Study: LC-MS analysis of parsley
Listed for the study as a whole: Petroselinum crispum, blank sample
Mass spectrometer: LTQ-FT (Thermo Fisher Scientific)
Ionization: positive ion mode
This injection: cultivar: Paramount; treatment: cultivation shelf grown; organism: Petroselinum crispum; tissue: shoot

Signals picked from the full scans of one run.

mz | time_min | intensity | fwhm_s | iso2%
552.9097 | 75.62 | 6.3e4 | 12 | -
518.3237 | 75.89 | 1.4e5 | 21 | -
696.4158 | 75.89 | 9.6e4 | 21 | 8
701.3711 | 75.89 | 3.7e4 | 19 | -
661.3788 | 75.93 | 6.7e4 | 17 | -
614.3114 | 75.93 | 6.7e4 | 27 | -
615.4041 | 75.93 | 3.7e4 | 45 | -
691.0967 | 76.05 | 5.8e4 | 23 | -
552.8754 | 76.08 | 5.9e4 | 10 | -
261.1958 | 76.08 | 5.8e4 | 18 | -
691.0872 | 76.08 | 5.2e4 | 23 | -
502.6218 | 76.12 | 3.9e4 | 43 | -
439.3315 | 76.15 | 4.9e4 | 16 | -
221.1718 | 76.18 | 5.4e4 | 16 | -
552.8831 | 76.18 | 5.3e4 | 27 | -
402.3575 | 76.18 | 5.0e4 | 14 | -
288.0945 | 76.18 | 4.0e4 | 8 | -
614.3221 | 76.25 | 7.8e4 | 16 | -
552.8925 | 76.25 | 6.5e4 | 24 | -
691.1101 | 76.25 | 6.0e4 | 16 | -
502.6297 | 76.25 | 4.2e4 | 16 | -
789.8351 | 76.25 | 3.8e4 | 14 | -
288.0946 | 76.28 | 3.7e4 | 12 | -
715.2742 | 76.39 | 4.9e4 | 16 | -
552.8848 | 76.39 | 4.0e4 | 10 | -
614.3315 | 76.68 | 3.9e4 | 20 | -
529.2770 | 76.91 | 6.6e4 | 30 | -
495.1624 | 76.91 | 4.2e4 | 20 | -
489.2845 | 76.95 | 1.1e5 | 26 | -
614.3238 | 76.95 | 4.0e4 | 36 | -
545.2509 | 76.98 | 5.8e4 | 34 | 9
614.2909 | 77.15 | 3.9e4 | 6 | -
614.3370 | 77.28 | 4.0e4 | 20 | -
273.1961 | 77.42 | 1.4e5 | 22 | -
679.3899 | 77.42 | 5.7e4 | 18 | -
489.3056 | 77.49 | 8.1e4 | 18 | -
471.2950 | 77.49 | 7.3e4 | 18 | -
506.3322 | 77.52 | 7.1e4 | 18 | -
614.3022 | 77.55 | 3.7e4 | 12 | -
614.3204 | 77.77 | 4.4e4 | 25 | -
